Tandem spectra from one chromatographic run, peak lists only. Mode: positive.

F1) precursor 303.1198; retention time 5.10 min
<pre>
303.119,1000
285.179,133
231.038,128
207.053,120
287.143,94
215.030,86
257.214,79
97.090,74
135.082,62
</pre>

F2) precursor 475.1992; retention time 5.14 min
<pre>
163.073,1000
117.094,476
261.111,451
473.210,390
149.064,366
337.093,358
89.056,345
268.165,321
233.160,309
263.133,297
295.128,289
262.109,285
193.043,280
265.082,280
473.314,276
165.094,236
220.157,236
449.193,236
241.039,232
265.044,232
289.178,232
473.141,232
298.211,219
319.133,219
105.032,215
135.117,211
149.005,211
161.058,211
</pre>

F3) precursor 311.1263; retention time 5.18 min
<pre>
311.124,1000
142.933,155
99.078,117
183.103,117
294.208,114
270.061,112
121.058,109
165.079,107
97.065,104
95.080,99
199.073,99
275.199,88
277.200,88
140.114,79
281.038,77
195.080,74
240.157,72
137.094,70
121.098,67
169.113,66
205.151,64
295.211,64
146.989,62
209.122,62
271.261,62
293.154,61
293.177,56
165.100,54
</pre>

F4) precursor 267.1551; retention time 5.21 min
<pre>
267.155,1000
221.148,79
245.062,73
173.122,60
223.065,41
234.996,39
107.084,35
</pre>

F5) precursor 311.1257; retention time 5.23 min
<pre>
291.216,1000
292.179,940
165.100,920
295.227,850
295.198,830
91.055,790
309.125,700
119.089,640
191.156,640
135.120,620
173.114,610
166.925,570
95.082,560
109.104,560
85.014,550
163.112,550
241.194,540
265.153,540
173.097,530
163.003,510
179.102,510
207.143,470
309.172,470
137.100,450
257.182,420
279.184,420
161.128,400
149.141,380
</pre>

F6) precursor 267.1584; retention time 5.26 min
<pre>
267.156,1000
105.034,84
111.119,82
178.127,78
241.188,67
265.183,62
209.117,51
248.173,48
251.206,46
244.060,45
249.142,38
245.058,27
265.131,27
80.930,17
</pre>

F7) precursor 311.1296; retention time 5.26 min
<pre>
311.126,1000
295.229,557
137.095,355
275.201,327
273.190,297
173.124,269
292.206,248
269.137,232
107.077,196
309.178,196
294.120,193
277.219,187
249.139,183
208.144,177
223.114,177
245.184,177
291.202,177
153.086,156
255.138,156
175.109,147
157.087,144
207.149,138
309.240,138
187.140,135
151.143,131
309.088,125
309.118,125
215.188,122
</pre>

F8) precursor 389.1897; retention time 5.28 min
<pre>
389.195,1000
233.081,286
341.137,116
233.036,105
276.136,91
359.138,91
221.151,89
268.140,89
265.029,87
190.949,80
387.248,80
177.122,76
163.073,73
362.134,73
228.867,72
180.073,66
347.184,66
197.081,64
225.175,62
325.185,62
342.235,61
341.090,55
223.127,54
293.201,48
208.935,46
259.093,44
276.183,44
361.039,44
</pre>

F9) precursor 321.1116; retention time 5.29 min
<pre>
321.107,1000
319.315,126
319.233,102
161.051,86
221.098,84
191.128,72
283.280,71
139.141,69
319.160,68
301.209,61
123.062,55
243.002,54
203.095,53
245.072,53
253.267,52
302.201,52
263.104,50
301.271,44
193.076,42
319.367,40
171.066,39
319.265,35
285.302,17
318.951,13
</pre>

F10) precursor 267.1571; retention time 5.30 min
<pre>
267.154,1000
265.185,172
195.101,135
81.069,127
109.101,97
249.212,77
245.048,75
161.117,72
143.992,66
238.060,64
221.149,42
</pre>

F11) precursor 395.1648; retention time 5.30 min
<pre>
393.232,1000
261.114,670
263.202,631
175.119,582
123.038,553
137.054,553
178.120,544
335.136,544
109.100,524
265.135,514
197.093,505
203.105,505
337.115,495
143.115,486
341.289,486
91.058,447
351.042,447
383.815,418
349.177,408
191.146,398
191.117,388
355.179,388
279.238,350
297.157,330
312.173,291
369.205,272
393.181,243
136.068,233
</pre>

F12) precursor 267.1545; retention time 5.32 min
<pre>
267.156,1000
249.149,173
265.174,104
250.155,102
227.826,101
115.106,88
231.132,83
265.120,74
193.043,70
251.147,69
265.147,57
238.987,56
151.125,25
</pre>

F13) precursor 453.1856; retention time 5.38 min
<pre>
453.180,1000
163.146,73
261.105,59
450.159,56
191.111,50
175.153,49
342.201,48
127.017,45
241.034,42
267.053,41
295.089,41
231.129,41
125.097,38
241.132,38
259.244,37
451.292,35
338.105,34
149.062,33
280.201,30
118.921,29
197.001,23
435.314,18
415.878,17
</pre>

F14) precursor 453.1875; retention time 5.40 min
<pre>
453.188,1000
451.272,107
184.072,98
153.091,88
179.071,88
272.259,85
149.045,78
95.048,75
437.268,75
93.065,72
239.128,71
259.060,67
101.019,62
333.169,61
418.291,57
267.025,56
138.044,55
435.300,55
195.087,52
261.107,52
229.113,50
293.119,50
187.098,48
340.175,48
149.024,47
140.067,46
375.250,46
338.219,45
</pre>

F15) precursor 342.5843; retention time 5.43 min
<pre>
105.034,1000
283.026,488
149.061,473
163.074,263
284.036,163
239.003,101
212.982,99
264.989,70
194.971,49
167.115,46
257.011,44
281.026,44
282.961,43
266.023,41
</pre>

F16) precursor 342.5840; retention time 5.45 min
<pre>
105.034,1000
163.077,752
283.028,689
149.060,674
239.003,168
284.023,140
106.040,132
220.987,127
150.063,96
177.003,66
212.982,61
281.028,60
214.986,59
149.002,54
231.003,52
297.198,47
131.089,45
</pre>

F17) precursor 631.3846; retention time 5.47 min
<pre>
149.060,1000
299.256,170
337.102,134
281.247,120
315.121,112
150.060,73
263.234,53
</pre>

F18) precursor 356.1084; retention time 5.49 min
<pre>
149.056,1000
356.114,360
105.028,335
201.036,314
301.038,239
119.080,234
318.256,218
354.330,218
222.156,213
263.229,213
155.147,201
105.063,197
283.036,197
262.219,172
354.372,167
149.138,134
259.130,125
294.221,59
</pre>

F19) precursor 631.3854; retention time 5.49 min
<pre>
337.107,1000
149.060,459
315.126,162
150.064,115
319.224,115
338.115,104
227.127,62
315.189,55
281.247,54
149.032,50
431.249,46
228.219,43
299.254,43
281.178,43
318.212,42
</pre>

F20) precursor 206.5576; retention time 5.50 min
<pre>
105.033,1000
197.010,219
171.119,138
196.933,123
200.922,98
105.063,61
106.041,61
202.013,50
</pre>

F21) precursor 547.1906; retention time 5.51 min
<pre>
337.105,1000
338.108,200
233.072,106
545.339,82
339.113,48
</pre>

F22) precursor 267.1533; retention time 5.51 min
<pre>
249.193,1000
153.087,839
215.033,809
205.166,721
89.021,706
125.093,662
249.116,603
251.075,559
234.043,544
205.201,471
265.133,397
197.000,382
182.153,279
189.162,250
249.031,206
</pre>

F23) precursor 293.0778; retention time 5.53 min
<pre>
293.075,1000
149.056,64
155.035,61
291.186,59
149.010,53
276.178,47
291.137,44
99.046,42
85.027,41
239.080,40
221.154,33
273.167,20
277.188,14
</pre>

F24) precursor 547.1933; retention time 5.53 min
<pre>
337.105,1000
338.106,185
233.077,162
545.170,91
545.309,43
233.052,43
</pre>

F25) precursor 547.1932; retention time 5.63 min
<pre>
337.101,1000
338.108,176
545.173,127
233.074,89
337.034,52
545.355,44
339.112,44
</pre>

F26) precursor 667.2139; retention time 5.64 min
<pre>
337.103,1000
338.107,128
351.215,109
665.442,108
351.103,65
149.060,54
337.020,48
338.756,48
339.107,48
353.145,45
337.237,44
340.229,42
353.104,41
</pre>

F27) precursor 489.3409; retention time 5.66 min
<pre>
261.108,1000
489.335,713
487.318,107
262.109,93
334.096,78
261.047,72
425.122,68
260.088,61
372.072,61
487.284,61
320.144,55
240.963,54
267.026,53
285.037,50
455.255,50
281.142,49
369.198,49
225.164,47
255.140,47
457.317,47
160.985,46
205.118,46
476.102,46
173.070,45
471.364,44
421.176,43
246.175,42
175.029,41
</pre>

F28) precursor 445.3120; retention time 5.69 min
<pre>
445.313,1000
132.097,29
159.116,28
347.103,28
191.115,26
229.186,26
443.204,25
95.089,25
151.083,25
199.237,24
125.095,24
127.150,23
251.124,23
315.094,23
107.085,23
187.147,23
443.265,23
233.079,21
287.090,21
271.188,20
298.040,19
358.211,18
356.182,17
375.011,17
425.281,17
443.147,17
443.338,17
163.076,16
</pre>

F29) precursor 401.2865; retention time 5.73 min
<pre>
401.286,1000
399.305,60
163.078,47
399.077,45
345.142,43
167.149,37
363.111,32
215.006,28
219.102,25
295.235,25
107.078,24
371.072,24
399.202,23
177.088,23
105.026,21
239.120,21
289.081,21
297.058,20
238.974,19
399.042,19
303.162,18
383.259,18
267.081,16
286.070,16
372.089,16
399.181,16
381.307,16
339.050,15
</pre>

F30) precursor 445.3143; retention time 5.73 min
<pre>
445.310,1000
233.077,93
233.113,44
443.256,31
105.029,25
166.089,25
137.912,25
407.060,23
425.346,23
233.024,22
382.231,21
212.984,21
427.299,21
301.106,20
326.162,20
268.057,19
163.077,19
169.081,19
196.129,19
117.073,18
201.167,18
263.224,18
442.243,18
118.084,17
241.745,17
251.094,17
315.093,17
442.328,17
</pre>

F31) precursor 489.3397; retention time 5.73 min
<pre>
489.337,1000
261.103,181
487.335,100
285.061,52
389.021,51
469.332,46
486.186,43
164.074,41
133.092,40
487.265,39
249.090,35
257.154,34
267.154,33
469.231,33
161.133,33
421.184,32
269.140,30
299.164,30
331.146,28
294.233,27
283.072,26
252.138,26
305.938,26
161.085,24
303.036,24
473.319,24
476.211,24
177.088,23
</pre>

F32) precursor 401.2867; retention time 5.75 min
<pre>
401.285,1000
345.153,70
399.304,67
149.067,56
245.157,41
149.041,37
259.243,35
271.065,34
287.016,31
399.240,31
221.233,30
163.116,29
271.085,29
199.099,26
273.017,22
221.116,21
129.943,20
230.169,19
381.250,18
395.474,16
222.099,15
</pre>

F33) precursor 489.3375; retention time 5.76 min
<pre>
489.339,1000
487.312,157
261.111,102
471.303,100
181.061,60
261.176,57
441.123,57
263.164,56
373.237,52
226.131,52
337.106,51
487.372,51
279.209,49
173.099,47
323.209,46
193.128,46
221.078,42
249.144,42
255.209,42
285.062,42
253.188,41
283.179,41
334.090,41
321.253,40
399.265,40
233.071,39
105.031,38
150.062,38
</pre>

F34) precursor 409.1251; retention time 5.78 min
<pre>
409.128,1000
407.123,311
191.126,253
407.039,227
217.098,220
351.122,202
145.048,199
253.190,195
354.127,195
229.124,188
250.187,188
181.118,184
199.143,181
223.099,177
222.974,159
179.147,155
393.256,155
391.307,144
335.236,137
289.190,126
334.333,123
249.150,116
149.062,101
252.173,97
227.138,87
339.210,61
</pre>

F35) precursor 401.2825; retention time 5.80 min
<pre>
401.284,1000
296.293,202
297.301,111
399.314,70
399.353,51
297.275,48
231.121,45
399.283,41
319.272,40
345.163,40
361.108,37
399.080,35
172.041,33
104.065,31
399.053,30
127.102,29
205.083,29
399.226,29
118.090,28
149.050,27
295.954,26
296.221,26
105.024,25
236.132,25
269.036,24
364.066,23
167.074,23
224.096,23
</pre>

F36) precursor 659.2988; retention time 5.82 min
<pre>
345.178,1000
346.183,236
337.105,169
338.114,47
</pre>

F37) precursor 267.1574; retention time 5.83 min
<pre>
211.101,1000
91.055,619
249.135,610
249.236,531
98.974,460
198.119,451
136.998,407
181.032,363
212.053,327
197.094,292
165.087,274
250.183,230
</pre>

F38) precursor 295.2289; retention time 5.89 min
<pre>
293.212,1000
164.037,416
279.240,399
277.214,376
123.084,348
167.106,331
165.122,314
276.218,303
171.106,286
93.059,270
215.002,270
179.145,258
189.103,258
137.096,225
293.175,219
96.087,208
238.090,197
249.180,197
</pre>

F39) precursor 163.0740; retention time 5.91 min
<pre>
163.073,1000
105.034,557
106.040,106
105.002,48
104.987,38
</pre>

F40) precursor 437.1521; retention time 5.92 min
<pre>
105.033,1000
83.046,917
291.183,762
187.142,679
233.197,655
177.169,631
392.269,619
155.012,607
399.242,596
177.088,572
435.316,524
89.058,476
160.996,476
414.175,476
191.097,465
247.137,441
276.978,429
375.252,405
211.074,322
251.140,322
417.096,310
435.267,298
433.173,250
</pre>

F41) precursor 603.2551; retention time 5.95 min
<pre>
261.110,1000
365.136,758
366.135,213
262.114,164
367.144,49
259.100,46
</pre>

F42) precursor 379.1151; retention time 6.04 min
<pre>
163.077,1000
163.061,439
105.032,286
175.098,109
344.226,102
164.079,100
361.215,88
121.103,72
275.232,72
341.218,70
311.136,67
277.185,66
319.261,62
225.143,56
359.220,56
242.155,55
119.080,54
287.180,52
377.320,50
</pre>

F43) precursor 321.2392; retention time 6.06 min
<pre>
321.237,1000
97.098,98
233.155,91
112.101,89
303.225,86
135.116,82
139.153,79
239.039,79
245.223,79
319.200,74
133.090,70
231.861,64
181.155,58
277.211,57
304.275,57
248.243,48
243.274,38
160.181,31
128.171,22
</pre>

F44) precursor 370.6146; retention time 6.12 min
<pre>
163.075,1000
105.033,649
164.081,137
311.056,70
</pre>

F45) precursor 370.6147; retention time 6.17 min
<pre>
163.076,1000
105.033,523
164.076,111
106.037,95
164.049,94
368.124,90
368.144,87
99.089,65
207.184,59
298.989,54
351.252,54
311.060,52
368.214,47
250.984,46
201.118,45
246.106,44
177.014,43
301.292,41
</pre>

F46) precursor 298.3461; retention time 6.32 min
<pre>
298.347,1000
279.232,699
169.121,314
280.234,177
95.085,141
209.155,102
123.114,77
261.224,74
109.104,67
127.114,63
147.115,55
169.090,43
281.244,39
93.053,36
186.221,35
243.193,32
158.194,31
167.109,31
137.130,30
</pre>

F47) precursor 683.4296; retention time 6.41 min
<pre>
683.431,1000
366.137,230
365.137,229
337.106,126
338.113,72
367.141,67
597.329,48
341.202,39
385.182,34
341.267,33
339.123,29
341.173,28
133.087,27
366.076,27
89.061,26
681.386,21
221.133,18
419.221,18
177.097,17
291.239,17
389.213,17
203.108,16
349.268,16
243.095,16
598.292,16
681.419,15
389.249,15
333.178,15
</pre>

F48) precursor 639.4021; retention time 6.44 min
<pre>
639.404,1000
177.114,66
337.098,34
133.087,31
365.132,31
163.071,29
636.450,29
637.411,27
305.255,25
290.157,25
427.211,24
375.192,23
461.352,23
233.142,22
91.059,22
175.099,22
425.232,22
637.360,22
329.176,21
387.257,21
236.149,21
265.170,21
340.104,21
89.056,20
137.134,20
287.135,20
337.133,20
591.359,20
</pre>

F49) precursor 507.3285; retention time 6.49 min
<pre>
507.329,1000
177.109,102
133.087,82
327.182,73
89.052,63
219.130,46
421.223,38
193.108,37
505.322,35
243.104,29
335.147,28
275.241,27
331.234,27
97.103,27
304.273,27
149.058,26
359.198,26
505.358,26
222.106,25
134.094,25
504.257,24
210.119,23
213.152,23
263.089,23
452.208,23
195.119,22
177.073,22
263.204,22
</pre>

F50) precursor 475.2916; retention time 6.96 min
<pre>
271.082,1000
215.020,462
169.015,447
187.019,322
299.145,295
401.222,178
327.132,167
159.031,140
141.014,134
272.086,110
243.084,102
473.326,92
225.083,72
472.324,65
197.082,62
216.020,55
170.015,51
300.155,48
188.041,47
384.198,45
161.136,43
234.017,42
233.028,41
473.251,41
97.102,41
</pre>

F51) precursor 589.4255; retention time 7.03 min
<pre>
589.428,1000
409.339,129
411.367,39
410.318,21
410.353,20
409.255,19
587.428,18
204.120,16
193.116,16
555.445,16
101.062,16
275.093,16
303.100,14
273.149,14
327.195,12
261.051,12
352.312,12
586.394,12
532.180,12
396.394,12
187.156,11
337.076,11
428.371,11
393.355,11
291.093,11
586.493,11
337.116,11
587.221,11
</pre>

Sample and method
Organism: Homo sapiens
MS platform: maXis
Extract: 80% methanol
Material: skin swab
Treatment: decomposition of donor body outdoors
Clinical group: deceased
Method: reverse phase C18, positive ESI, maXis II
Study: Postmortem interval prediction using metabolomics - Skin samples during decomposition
